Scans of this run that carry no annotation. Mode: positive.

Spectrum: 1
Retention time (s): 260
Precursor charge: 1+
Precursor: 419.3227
mz|rel. int.
57.071|51
71.087|100
85.102|48
127.150|9
138.835|4
142.876|3
149.026|81
162.095|4
246.119|4
339.983|3
//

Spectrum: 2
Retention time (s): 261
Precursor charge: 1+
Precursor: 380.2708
mz|rel. int.
55.055|16
57.035|18
67.055|22
74.061|26
81.071|25
83.050|20
86.098|54
95.087|27
109.067|17
120.083|100
123.082|17
155.109|25
176.110|24
187.147|44
221.132|43
249.127|28
291.200|51
309.212|18
//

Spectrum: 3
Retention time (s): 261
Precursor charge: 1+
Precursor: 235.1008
mz|rel. int.
55.019|34
55.055|4
58.066|3
67.055|21
68.998|3
86.098|78
95.051|50
97.067|3
99.009|4
107.051|27
111.046|6
123.046|34
129.057|19
141.057|100
159.067|6
191.085|6
235.099|37
//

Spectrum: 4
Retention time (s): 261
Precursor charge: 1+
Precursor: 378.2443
mz|rel. int.
55.055|4
69.071|6
72.082|51
86.098|100
97.067|4
110.073|3
120.083|13
166.090|5
185.168|44
213.163|32
//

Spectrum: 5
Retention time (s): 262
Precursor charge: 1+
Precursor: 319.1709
mz|rel. int.
79.055|7
124.078|33
148.078|18
150.094|100
159.095|7
178.089|14
195.093|24
201.101|5
277.016|7
301.159|22
319.170|96
//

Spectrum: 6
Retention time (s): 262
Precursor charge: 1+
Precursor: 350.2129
mz|rel. int.
86.098|100
107.051|5
115.041|3
120.083|74
157.136|63
166.089|15
185.132|31
191.121|15
219.116|8
279.175|6
//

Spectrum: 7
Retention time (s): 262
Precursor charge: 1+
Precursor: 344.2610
mz|rel. int.
55.055|5
72.082|71
86.098|100
132.103|4
185.168|53
213.163|36
245.190|6
//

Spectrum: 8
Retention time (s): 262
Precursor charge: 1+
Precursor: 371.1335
mz|rel. int.
106.067|9
148.078|25
166.089|100
273.164|4
291.175|16
//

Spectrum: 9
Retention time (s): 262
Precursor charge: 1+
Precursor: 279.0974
mz|rel. int.
72.082|4
81.071|3
91.056|4
92.051|10
105.071|3
108.046|12
117.072|3
120.083|11
124.089|16
149.026|74
156.014|9
173.054|4
183.039|3
201.050|24
204.047|20
216.134|5
219.060|25
279.097|100
//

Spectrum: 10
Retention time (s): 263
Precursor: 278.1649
mz|rel. int.
55.055|16
71.014|14
91.056|25
97.066|19
97.102|21
105.072|24
115.077|12
117.072|13
125.098|17
127.114|13
153.094|13
171.104|10
179.110|13
189.115|10
197.120|74
215.131|100
225.116|20
233.137|12
//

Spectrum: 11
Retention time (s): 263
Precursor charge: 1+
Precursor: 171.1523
mz|rel. int.
55.055|27
69.071|7
72.046|100
80.104|3
83.087|37
89.072|90
89.941|9
93.072|9
107.087|12
111.082|31
125.098|23
148.979|8
153.094|7
171.152|85
//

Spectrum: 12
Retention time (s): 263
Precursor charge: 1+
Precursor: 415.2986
mz|rel. int.
70.066|6
72.082|46
86.098|100
120.083|7
132.105|3
141.104|6
143.121|12
157.136|12
166.089|5
171.115|12
185.131|8
185.168|3
221.131|4
231.174|10
245.190|12
284.202|9
358.144|3
366.867|3
//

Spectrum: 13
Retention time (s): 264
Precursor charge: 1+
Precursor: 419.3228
mz|rel. int.
57.071|57
71.087|100
75.891|4
85.007|5
85.102|62
95.087|4
100.075|4
127.151|9
129.068|6
132.054|4
149.026|97
159.095|6
248.936|4
260.143|5
288.138|8
383.656|4
//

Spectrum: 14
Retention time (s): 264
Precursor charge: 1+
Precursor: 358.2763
mz|rel. int.
69.071|6
86.098|100
137.062|12
199.184|31
227.179|20
245.190|5
//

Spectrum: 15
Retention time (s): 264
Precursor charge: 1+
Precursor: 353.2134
mz|rel. int.
69.071|4
70.066|3
81.071|5
93.046|6
95.062|9
95.087|7
110.062|7
121.042|39
124.078|6
133.104|4
139.052|100
164.073|5
235.148|8
335.202|7
353.213|74
//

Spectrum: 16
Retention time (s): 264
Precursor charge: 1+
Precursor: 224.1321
mz|rel. int.
58.066|12
60.082|9
71.050|3
77.040|3
79.055|23
91.056|19
93.071|68
95.051|4
105.047|5
113.965|3
119.051|8
121.067|21
126.024|3
155.977|3
159.972|2
165.057|36
200.975|3
224.131|100
//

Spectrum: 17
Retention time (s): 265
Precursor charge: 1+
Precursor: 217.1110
mz|rel. int.
55.055|38
59.050|5
83.050|58
85.066|4
87.045|3
89.025|5
89.061|21
99.046|4
101.061|25
111.046|95
113.061|7
127.077|12
129.057|17
155.073|85
173.084|100
199.100|14
217.110|94
//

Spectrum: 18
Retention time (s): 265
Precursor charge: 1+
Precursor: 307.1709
mz|rel. int.
81.071|3
96.082|4
124.078|25
126.093|3
136.078|54
138.094|46
152.073|12
164.073|100
166.089|8
170.084|4
182.084|22
184.099|5
289.159|5
307.170|5
//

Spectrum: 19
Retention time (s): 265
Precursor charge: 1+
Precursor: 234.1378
mz|rel. int.
55.055|10
83.050|16
89.061|8
101.061|10
111.046|42
129.057|4
155.073|40
173.084|41
199.099|5
217.110|100
//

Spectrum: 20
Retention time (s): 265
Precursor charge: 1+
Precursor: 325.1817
mz|rel. int.
55.055|7
83.087|7
126.093|8
136.078|63
164.073|100
182.084|76
//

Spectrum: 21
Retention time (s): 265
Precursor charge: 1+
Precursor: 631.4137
mz|rel. int.
70.066|13
72.082|100
74.061|6
86.098|77
137.062|7
159.115|13
171.079|8
182.084|6
185.168|34
213.163|15
270.149|11
314.212|9
383.235|15
401.246|6
419.254|6
472.320|8
482.305|20
500.318|8
//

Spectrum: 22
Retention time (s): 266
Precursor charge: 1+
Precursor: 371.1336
mz|rel. int.
106.067|9
148.078|25
164.073|4
166.089|100
182.084|4
273.164|5
291.175|14
//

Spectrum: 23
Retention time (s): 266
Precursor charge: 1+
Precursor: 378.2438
mz|rel. int.
55.055|10
69.071|5
70.066|4
72.082|91
86.098|83
110.073|4
120.083|100
130.067|5
132.104|3
166.089|5
170.062|4
174.058|3
185.168|43
213.163|23
219.153|35
247.148|20
279.174|9
289.186|3
//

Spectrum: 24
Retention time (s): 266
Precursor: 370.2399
mz|rel. int.
83.087|3
106.067|8
120.083|16
126.093|4
136.078|33
148.078|25
164.073|79
166.089|100
177.105|7
182.084|74
291.175|7
//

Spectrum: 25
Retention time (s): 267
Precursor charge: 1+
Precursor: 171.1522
mz|rel. int.
55.055|29
69.071|6
72.046|100
79.056|4
81.071|5
83.087|33
89.072|78
89.941|8
93.071|7
100.114|5
111.082|24
125.098|16
130.968|4
148.980|12
153.094|4
171.152|99
//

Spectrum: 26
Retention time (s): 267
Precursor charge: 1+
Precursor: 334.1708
mz|rel. int.
79.056|3
105.072|6
107.051|54
133.067|60
145.067|23
159.083|5
161.062|11
179.073|6
187.078|20
205.089|13
239.109|6
263.110|14
281.121|100
299.132|3
//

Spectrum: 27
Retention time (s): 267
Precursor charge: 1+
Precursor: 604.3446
mz|rel. int.
70.066|100
72.082|38
84.046|7
86.098|17
120.083|60
132.104|10
181.101|9
209.095|5
219.152|18
229.158|90
247.148|14
358.205|6
376.191|8
//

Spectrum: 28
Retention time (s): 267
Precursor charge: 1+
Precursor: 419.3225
mz|rel. int.
57.071|51
71.087|100
85.103|51
127.150|4
132.082|4
149.026|78
159.094|8
232.204|3
254.785|4
260.145|4
288.139|5
339.233|6
//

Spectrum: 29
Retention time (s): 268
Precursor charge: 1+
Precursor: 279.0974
mz|rel. int.
57.071|5
86.098|3
91.056|5
92.051|11
108.046|9
120.083|3
124.089|11
149.026|90
156.014|7
173.055|6
201.050|23
204.047|14
219.061|40
279.097|100
//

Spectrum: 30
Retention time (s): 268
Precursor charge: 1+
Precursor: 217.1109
mz|rel. int.
55.055|34
59.050|6
64.088|4
83.050|54
87.045|6
89.025|7
89.061|16
99.046|6
101.061|27
111.046|100
113.061|9
127.077|9
129.057|19
130.035|6
155.073|95
173.084|94
199.100|9
217.110|80
//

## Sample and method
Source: Mus musculus
MS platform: Q Exactive
Dataset: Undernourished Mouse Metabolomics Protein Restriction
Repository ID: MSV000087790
